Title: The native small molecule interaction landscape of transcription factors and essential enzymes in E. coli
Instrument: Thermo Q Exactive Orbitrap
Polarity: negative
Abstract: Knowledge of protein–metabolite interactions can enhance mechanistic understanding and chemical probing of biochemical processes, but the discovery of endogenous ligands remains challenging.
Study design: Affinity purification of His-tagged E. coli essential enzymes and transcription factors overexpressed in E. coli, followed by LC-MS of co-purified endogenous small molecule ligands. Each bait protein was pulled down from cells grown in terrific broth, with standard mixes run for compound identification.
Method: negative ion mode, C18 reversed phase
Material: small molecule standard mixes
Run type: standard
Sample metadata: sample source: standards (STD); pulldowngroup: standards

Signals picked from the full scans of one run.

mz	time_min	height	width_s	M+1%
278.148	3.78	1.7e4	11	-
509.259	3.78	1.5e4	17	-
185.874	3.78	1.4e4	12	-
346.075	3.80	7.0e4	4	-
307.097	3.80	6.9e4	11	-
339.073	3.80	5.9e4	4	-
255.066	3.80	4.8e4	5	-
169.122	3.80	4.5e4	4	-
231.140	3.80	4.3e4	4	-
413.218	3.80	4.1e4	62	-
171.044	3.80	4.1e4	7	-
373.223	3.80	3.9e4	41	-
489.270	3.80	3.9e4	47	-
355.176	3.80	3.5e4	87	-
475.254	3.80	3.4e4	31	-
429.249	3.80	3.3e4	52	-
365.140	3.80	3.3e4	12	-
325.165	3.80	3.3e4	28	-
375.050	3.80	3.1e4	4	-
461.239	3.80	3.1e4	65	-
385.187	3.80	3.0e4	90	-
507.281	3.80	2.9e4	51	-
355.111	3.80	2.8e4	11	-
453.066	3.80	2.6e4	4	-
563.307	3.80	2.6e4	25	-
517.265	3.80	2.5e4	45	-
463.218	3.80	2.4e4	45	-
419.229	3.80	2.4e4	33	-
463.255	3.80	2.3e4	39	-
245.081	3.80	2.3e4	28	-
457.244	3.80	2.2e4	47	-
361.223	3.80	2.1e4	43	-
485.239	3.80	1.9e4	19	-
377.218	3.80	1.8e4	29	-
282.936	3.80	1.5e4	6	-
326.139	3.82	6.8e4	4	-
359.207	3.82	2.9e4	63	-
383.207	3.82	2.9e4	56	-
328.155	3.82	2.3e4	6	-
321.153	3.82	2.0e4	12	-
284.158	3.82	1.9e4	9	-
381.192	3.82	1.8e4	28	-
451.255	3.82	1.8e4	22	-
533.259	3.82	1.7e4	12	-
346.902	3.82	1.7e4	70	-
269.212	3.82	1.5e4	7	-
163.075	3.83	6.5e4	11	-
463.176	3.83	5.8e4	4	-
269.139	3.83	3.5e4	94	-
401.218	3.83	3.2e4	54	-
341.124	3.83	2.9e4	6	-
199.850	3.83	2.6e4	56	-
187.939	3.83	2.6e4	92	-
295.155	3.83	2.4e4	37	-
352.898	3.83	2.1e4	75	-
503.250	3.83	1.9e4	36	-
567.301	3.83	1.9e4	17	-
333.192	3.83	1.5e4	63	-
285.170	3.85	6.5e4	33	-
371.207	3.85	4.5e4	56	-
324.897	3.85	2.7e4	72	-
477.270	3.85	2.5e4	44	-
403.233	3.85	2.3e4	22	-
317.197	3.85	2.3e4	58	-
493.265	3.85	2.3e4	45	-
346.138	3.85	2.2e4	9	-
551.307	3.85	2.2e4	29	-
360.901	3.85	2.0e4	62	-
435.224	3.85	1.9e4	47	-
375.145	3.85	1.6e4	6	-
176.019	3.85	1.5e4	10	-
253.144	3.87	7.7e4	7	-
343.107	3.87	5.4e4	7	-
259.050	3.87	5.1e4	6	-
175.075	3.87	3.4e4	8	-
303.124	3.87	3.1e4	11	-
435.260	3.87	2.0e4	25	-
366.849	3.87	1.8e4	14	-
433.208	3.87	1.7e4	56	-
229.050	3.87	1.5e4	5	-
209.154	3.89	4.6e4	4	-
259.155	3.89	3.8e4	27	-
259.191	3.89	3.4e4	15	-
277.108	3.89	2.3e4	6	-
209.118	3.89	2.2e4	6	-
297.243	3.89	1.5e4	6	-
315.087	3.91	6.7e4	8	-
264.158	3.91	5.6e4	4	-
181.159	3.91	3.7e4	5	-
161.060	3.91	2.4e4	9	-
523.233	3.91	2.0e4	14	-
289.937	3.91	1.6e4	12	-
281.139	3.92	7.3e4	11	-
224.165	3.92	3.8e4	5	-
257.129	3.92	2.6e4	4	-
259.097	3.92	1.8e4	5	-
561.291	3.92	1.6e4	12	-
353.199	3.94	5.8e4	15	-
269.118	3.94	4.1e4	8	-
411.094	3.94	1.9e4	13	-
